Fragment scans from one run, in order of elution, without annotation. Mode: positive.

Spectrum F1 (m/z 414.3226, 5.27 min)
strong (>30%): 85.0338 414.3243
medium (5-30%): 81.0745 95.0917 105.0749 109.1054 121.1055 123.1219 133.1058 135.1205 147.1210 159.1215 161.1374 175.1521 185.1364 189.1305 217.1990 387.2098

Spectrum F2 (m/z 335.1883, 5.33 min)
strong (>30%): 335.1911
medium (5-30%): 93.0753 95.0906 110.9811 123.0469 128.9904 131.0895 163.0798 173.1317 177.0587 182.0944 189.0565 195.0953 263.0912 317.1789 333.2116
weak (<5%): 157.0620

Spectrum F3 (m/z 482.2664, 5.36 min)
strong (>30%): 335.1920 353.2025
medium (5-30%): 158.1001 176.1105 188.1482 241.1585 289.1928 317.1818 336.1948 354.2058
weak (<5%): 86.1018 169.1368 169.1729 245.1688 279.1719 290.1965 318.1877 337.1958

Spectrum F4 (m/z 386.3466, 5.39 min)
strong (>30%): 350.3069 367.3342
medium (5-30%): 72.0867 95.0891 107.0902 121.1048 135.1198 332.2969 351.3108 368.3359
weak (<5%): 109.1041 159.1203 352.3138 353.2492 371.2615

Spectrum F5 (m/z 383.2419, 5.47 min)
strong (>30%): 151.0786 163.0789 346.2762 350.3069 363.3016 367.3340 383.2425
medium (5-30%): 72.0860 95.0899 121.1058 126.0950 275.2015 292.2304 347.2794 348.2876 364.3008 366.3015 381.3121

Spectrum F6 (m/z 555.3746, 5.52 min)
strong (>30%): 131.0748
medium (5-30%): 103.0804 117.0952 120.0848 132.0777 175.1375 277.0933 333.2061 355.2612 455.3118 456.3161 553.3022 553.3326
weak (<5%): 85.0338 144.1049 145.1054 147.1214 213.1655

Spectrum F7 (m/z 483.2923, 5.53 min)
strong (>30%): 335.1909 353.2012
medium (5-30%): 162.1157 317.1801 336.1944 354.2054 391.2479 480.3309 481.3312 483.2945
weak (<5%): 123.0490 147.1199 149.1352 318.1865 319.2296 337.2047 339.1875 392.2505

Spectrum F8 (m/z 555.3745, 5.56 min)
strong (>30%): 131.0739
medium (5-30%): 85.0339 93.0749 103.0789 117.0940 130.0555 130.0910 132.0775 144.1048 164.0411 175.1344 189.1151 242.1439 277.0917 335.2251 455.3125 456.3143 553.3380

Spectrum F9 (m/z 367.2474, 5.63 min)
strong (>30%): 365.2684 367.2486
medium (5-30%): 72.0861 81.0753 95.0888 121.1076 135.1228 157.1085 332.2937 334.3156 335.3188 348.2926 351.3371 365.2382 365.3193
weak (<5%): 85.0352 93.0754 161.1328

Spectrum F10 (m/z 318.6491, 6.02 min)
strong (>30%): 222.0099 256.0538 264.0213 282.0324
medium (5-30%): 105.0740 107.0896 133.1048 147.1202 159.1211 202.0199 204.0001 210.0464 220.0302 238.0404 246.0087 254.0354 283.0325 300.0425

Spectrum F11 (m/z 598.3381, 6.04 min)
strong (>30%): 162.0589 190.0532 208.0642 355.2651
medium (5-30%): 146.0638 163.0615 191.0565 209.0662 337.2556 356.2690 383.3296 423.2473 462.2691
weak (<5%): 147.0662 147.1190 161.1361 213.1668 245.1586

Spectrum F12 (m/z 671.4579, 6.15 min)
strong (>30%): 131.0743
medium (5-30%): 103.0791 117.0958 121.1058 132.0801 189.1193 277.2185 335.2193 357.2817 361.2341 362.2666 449.2581 561.1411 611.1711 668.4372 668.4779 669.4205 669.4908

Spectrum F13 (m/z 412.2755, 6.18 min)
strong (>30%): 357.2809
medium (5-30%): 107.0903 109.1053 119.0899 121.1041 133.1041 135.1214 147.1209 149.1361 161.1357 163.1517 175.1515 215.1807 221.1580 247.1725 261.1873 358.2838 395.2298

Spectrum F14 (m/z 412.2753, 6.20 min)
strong (>30%): 357.2809
medium (5-30%): 109.1056 121.1039 123.1192 133.1038 135.1208 147.1203 149.1373 161.1360 175.1522 201.1676 215.1826 221.1582 247.1718 275.2039 355.2674 356.2677 358.2835

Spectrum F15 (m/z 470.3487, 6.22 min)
strong (>30%): 85.0335 470.3491
medium (5-30%): 121.1055 135.1203 144.1060 147.1203 259.2085 277.2192 278.2195 361.2379 379.2495
weak (<5%): 107.0899 145.1063 149.1372 161.1349 175.1514 249.2259 447.2399

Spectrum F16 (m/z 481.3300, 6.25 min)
strong (>30%): 306.2818 307.2849 481.3310
medium (5-30%): 397.2729
weak (<5%): 308.2871

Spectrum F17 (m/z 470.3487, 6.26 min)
strong (>30%): 85.0335 470.3505
medium (5-30%): 95.0885 97.1051 107.0896 109.1058 121.1051 135.1206 144.1063 147.1194 149.1358 161.1382 184.0772 259.2089 277.2180 361.2368 379.2515 431.2484

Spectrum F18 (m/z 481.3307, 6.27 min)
strong (>30%): 306.2817 307.2845 481.3300
medium (5-30%): 184.0767 397.2747
weak (<5%): 149.0994 308.2873 341.2111 398.2785

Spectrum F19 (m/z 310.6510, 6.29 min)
strong (>30%): 123.0483 248.0259 266.0369
medium (5-30%): 107.0892 119.0897 133.1061 145.1058 147.1203 159.1212 186.0268 199.1540 202.0204 204.0371 220.0318 222.0466 230.0151 238.0429 240.0577

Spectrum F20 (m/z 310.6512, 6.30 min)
strong (>30%): 123.0484 220.0312 238.0418 248.0257 266.0358
medium (5-30%): 107.0912 119.0903 145.1059 147.1207 159.1207 186.0254 202.0211 204.0364 222.0484 230.0154 240.0585 267.0415 284.0488

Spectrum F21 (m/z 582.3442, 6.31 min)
strong (>30%): 146.0640 174.0587 192.0690 355.2656
medium (5-30%): 147.0666 175.0617 193.0729 356.2688
weak (<5%): 245.1573

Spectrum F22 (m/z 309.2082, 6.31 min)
strong (>30%): 123.0484 220.0312 238.0414 248.0265 266.0368
medium (5-30%): 95.0911 105.0740 145.1048 159.1220 163.0788 184.0099 186.0250 202.0225 204.0379 222.0477 230.0143 240.0557 267.0411

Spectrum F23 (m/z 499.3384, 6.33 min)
strong (>30%): 497.3210 499.3387
weak (<5%): 104.1091 123.1202 147.1179 187.0378 195.0070 333.2426 407.2810 461.2933 461.7915 479.3185 496.3155 497.8082

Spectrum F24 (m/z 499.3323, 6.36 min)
strong (>30%): 497.3170 499.3345
medium (5-30%): 407.2798 461.2957 497.8055
weak (<5%): 115.0407 159.1194 184.0766 195.0068 333.2397 355.2195 408.2831 461.7946 462.2938 479.3122 481.3308 496.2951 497.2174

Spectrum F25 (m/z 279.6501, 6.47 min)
strong (>30%): 104.1112 112.9949 184.0765
medium (5-30%): 86.1012 95.0895 118.9246 125.0044 131.0054 136.9347 139.0338 154.9455 162.9504 172.9560 180.9609 198.9711 210.9695 216.9816 228.9823

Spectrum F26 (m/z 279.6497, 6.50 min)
strong (>30%): 104.1114 154.9452 184.0771
medium (5-30%): 81.0754 86.1016 95.0908 112.9962 125.0042 131.0045 136.9355 149.0195 162.9513 172.9539 180.9604 198.9718 210.9710 216.9816 228.9794

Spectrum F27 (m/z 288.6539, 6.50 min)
strong (>30%): 233.0845
medium (5-30%): 184.0747 218.0617 234.0908
weak (<5%): 125.0064 159.0815

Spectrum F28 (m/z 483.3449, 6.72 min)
strong (>30%): 483.3457
medium (5-30%): 481.3293
weak (<5%): 104.1129 117.0577 121.1089 137.1339 159.1224 184.0734 308.2958 309.3018 313.2757 333.2425

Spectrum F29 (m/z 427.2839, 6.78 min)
strong (>30%): 149.1001 427.2837
medium (5-30%): 85.0344 189.1307
weak (<5%): 107.0887 109.1066 123.1214 147.1191 150.1027 159.1196 175.1161 203.1473 335.1955 337.2058 353.2001 424.3434 425.2943 425.3432

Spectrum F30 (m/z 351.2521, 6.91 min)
strong (>30%): 98.9802 116.9906 190.9890 349.2375 351.2517
medium (5-30%): 93.0761 107.0914 121.1041 135.0003 147.1221 159.1193 172.9778 187.1505 208.9989 232.9973 241.1981 255.2124 333.1743

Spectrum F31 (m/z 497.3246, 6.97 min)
strong (>30%): 497.3250
medium (5-30%): 184.0757 495.3095
weak (<5%): 104.1104 125.0033 131.0742 147.1213 155.0135 258.1181 277.2169 443.2507 478.3418 479.3308

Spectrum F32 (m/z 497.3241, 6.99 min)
strong (>30%): 497.3244
medium (5-30%): 184.0768 495.3105
weak (<5%): 104.1112 135.1195 147.1199 258.1171 288.1490 337.2041 411.2559

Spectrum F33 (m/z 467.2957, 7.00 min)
strong (>30%): 467.2938
medium (5-30%): 135.1216 137.1369 149.0993 189.1322 292.3022 293.3030 315.2327 465.2987
weak (<5%): 186.9745

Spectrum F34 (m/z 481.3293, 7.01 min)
strong (>30%): 481.3308
medium (5-30%): 104.1118 125.0041 181.0306 184.0771 224.0953 317.2472
weak (<5%): 86.1024 149.0988 165.0967 166.0667 187.0408 205.1275 240.1011 318.2508 356.1562 463.3111 479.3066

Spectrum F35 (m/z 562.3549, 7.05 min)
strong (>30%): 526.3441 562.3542
medium (5-30%): 131.0748 230.1223 526.8478 527.3448
weak (<5%): 95.0892 103.0801 109.1062 117.0966 159.1230 201.1019 255.2117 259.1422 259.2037 367.3391 385.3508 559.3618

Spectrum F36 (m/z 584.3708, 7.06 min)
strong (>30%): 584.3647
medium (5-30%): 131.0741 548.3571 548.8583 549.3597
weak (<5%): 95.0932 103.0815 117.0970 135.1190 141.0237 181.0864 201.0984 230.1223 259.1411 327.1825 403.2304 549.8714 551.3477

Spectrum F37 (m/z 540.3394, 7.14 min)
strong (>30%): 540.3399
medium (5-30%): 504.3291
weak (<5%): 117.0937 131.0729 175.1340 189.1168 233.1776 291.2262 361.1850 419.2269 466.3444 477.2730 504.8312 505.3514 511.3328 535.3104 537.3467

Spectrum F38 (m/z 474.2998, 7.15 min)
strong (>30%): 438.2892 474.3003
medium (5-30%): 131.0742 438.7956 439.2932
weak (<5%): 107.0902 109.1049 161.1313 165.0945 174.0950 194.1132 201.1004 230.1166 259.1415 315.2386 439.7938 447.3061

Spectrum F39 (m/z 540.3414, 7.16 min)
strong (>30%): 540.3388
medium (5-30%): 504.3226
weak (<5%): 103.0446 109.1066 117.0957 123.1223 131.0737 142.9449 157.1068 175.1339 361.1872 389.2531 419.2284 477.2654 497.3615 511.3288 515.2956 537.3066

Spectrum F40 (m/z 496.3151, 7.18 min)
strong (>30%): 496.3130
medium (5-30%): 109.1066 117.0960 124.0444 184.0777
weak (<5%): 95.0926 103.0789 104.1135 106.0686 125.0031 149.1386 155.0110 327.1903 331.2703 449.2672 460.8038 467.3058 494.3307

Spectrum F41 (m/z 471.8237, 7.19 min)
strong (>30%): 438.2907 438.7950
medium (5-30%): 98.9853 109.1038 123.1227 131.0713 145.1041 151.0774 155.0155 165.0926 181.0838 187.1543 189.1251 191.1120 201.1071 230.1212 439.2983 469.2706

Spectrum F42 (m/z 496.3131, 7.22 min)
strong (>30%): 496.3140
medium (5-30%): 155.0156 184.0787
weak (<5%): 98.9877 104.1122 116.0749 117.0934 313.1680 315.2309 331.1749 447.2468 467.3029 467.8173 494.3077 494.3538

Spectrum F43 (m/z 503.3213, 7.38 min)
strong (>30%): 467.3101 503.3195
medium (5-30%): 131.0741 467.8122 468.3150
weak (<5%): 103.0787 165.0923 181.0854 194.1094 201.0955 223.1302 230.1205 259.1420 403.2283 443.2672 461.2690 500.3910 501.3542

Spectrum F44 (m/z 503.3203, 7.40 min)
strong (>30%): 467.3112 503.3214
medium (5-30%): 131.0734 467.8129 468.3158 501.3534
weak (<5%): 117.0949 132.0770 165.0960 201.0978 223.1285 230.1218 327.1697 458.2883 461.2683 500.3801

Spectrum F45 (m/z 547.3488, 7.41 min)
strong (>30%): 547.3473
medium (5-30%): 184.0763 487.2808
weak (<5%): 99.0853 103.0434 104.1122 117.0943 146.9865 175.1386 375.2034 433.2411 488.2835 491.2874 511.3412 511.8418 518.8426 523.3308 545.3625

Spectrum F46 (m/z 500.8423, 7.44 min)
strong (>30%): 467.3089 467.8151 499.3273
medium (5-30%): 117.0950 131.0739 261.1430 443.2742 447.2960 468.3106 498.3632

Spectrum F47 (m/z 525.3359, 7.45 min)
strong (>30%): 184.0775 525.3354
medium (5-30%): 104.1113 125.0039 185.0819 341.3077
weak (<5%): 389.2155 496.3353 496.8347 506.3645

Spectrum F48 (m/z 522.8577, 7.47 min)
strong (>30%): 184.0769
medium (5-30%): 104.1114 125.0043 185.0786 341.3051 496.3314
weak (<5%): 175.1378 258.1152 447.2655 506.3619

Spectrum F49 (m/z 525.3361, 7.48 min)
strong (>30%): 184.0770 525.3357
medium (5-30%): 104.1118 185.0802 341.3073 506.3617
weak (<5%): 86.1009 125.0051 389.2194 447.2564

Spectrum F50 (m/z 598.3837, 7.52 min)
strong (>30%): 598.3825
medium (5-30%): 131.0738 562.3705 562.8735
weak (<5%): 103.0459 103.0796 117.0946 123.1201 133.0918 175.1342 189.1126 197.1185 215.1835 279.2331 288.1574 403.3561 563.3775 563.8750

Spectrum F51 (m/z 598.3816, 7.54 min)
strong (>30%): 598.3815
medium (5-30%): 131.0744 562.3687
weak (<5%): 99.0847 103.0423 103.0812 117.0952 133.0925 175.1366 259.1413 309.2390 313.1997 361.1790 462.2705 562.8720 563.3708 563.8763 569.3707

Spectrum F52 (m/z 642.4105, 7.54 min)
strong (>30%): 642.4080
medium (5-30%): 117.0957 165.0957 469.3678
weak (<5%): 131.0754 133.0930 157.1039 175.1362 233.1788 279.2326 283.1794 333.1530 449.2362 470.3629 565.3110 606.8997 613.4060 623.3614

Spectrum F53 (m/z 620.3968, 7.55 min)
strong (>30%): 620.3946
medium (5-30%): 117.0950
weak (<5%): 87.0491 103.0442 131.0741 157.1207 165.0936 175.1370 233.1762 347.1688 389.2531 540.0046 584.3874 584.8851 585.3827 591.3929 591.8885 617.4073

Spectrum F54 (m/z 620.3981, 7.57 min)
strong (>30%): 620.3943
weak (<5%): 87.0488 103.0450 117.0955 131.0748 165.0929 175.1368 233.1776 371.2443 405.2152 477.9916 521.2930 540.0015 579.3354 584.3798 591.3870 591.9078 617.4200

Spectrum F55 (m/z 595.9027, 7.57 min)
strong (>30%): 117.0957 131.0737 175.1369 233.1788 361.1842 535.3060 562.3691 569.3804 593.3540
medium (5-30%): 103.0442 133.0908 157.1121 313.2049 389.2469 477.2710 562.8688 563.3751 594.3541

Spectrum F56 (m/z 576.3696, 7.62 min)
strong (>30%): 576.3681
medium (5-30%): 276.0686
weak (<5%): 87.0487 103.0422 117.0957 133.0656 175.1347 233.1811 317.1606 331.2125 375.2013 433.2414 447.2945 540.3591 547.3635 547.8633 549.3312 573.3525

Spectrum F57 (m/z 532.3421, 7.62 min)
strong (>30%): 496.3318 532.3428
medium (5-30%): 131.0738 496.8316 497.3364
weak (<5%): 103.0785 201.0999 230.1221 390.2661 403.2314 497.8213 505.3313

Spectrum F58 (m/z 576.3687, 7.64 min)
strong (>30%): 576.3699
weak (<5%): 99.0852 103.0427 108.0902 117.0951 133.0643 157.1254 175.1364 276.0696 313.2010 317.1602 375.2014 433.2443 491.2851 540.3555 547.3723 547.8694 549.3222

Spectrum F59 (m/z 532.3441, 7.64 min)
strong (>30%): 496.3317 532.3413
medium (5-30%): 117.0958 131.0738 496.8330 497.3381
weak (<5%): 99.0859 189.1156 230.1171 288.1644 341.3035 403.2297 497.8376 519.3212 530.3652

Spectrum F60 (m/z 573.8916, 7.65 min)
strong (>30%): 89.0647 103.0431 117.0985 133.0927 157.1259 175.1357 226.0870 233.1777 253.2255 276.0674 313.2025 375.1962 389.2407 433.2452 491.2990 547.3644 549.3245 571.3963

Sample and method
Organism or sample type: Mus musculus
MS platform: impact
Sample: time: day 17 post-infection; health: healthy; extract: 50% methanol; latitude and longitude as deposited: 32.84 N, 117.26 W; treatment: uninfected control; method: LC-MS C18 positive ESI, maXis Impact; infection phase: post; material: feces
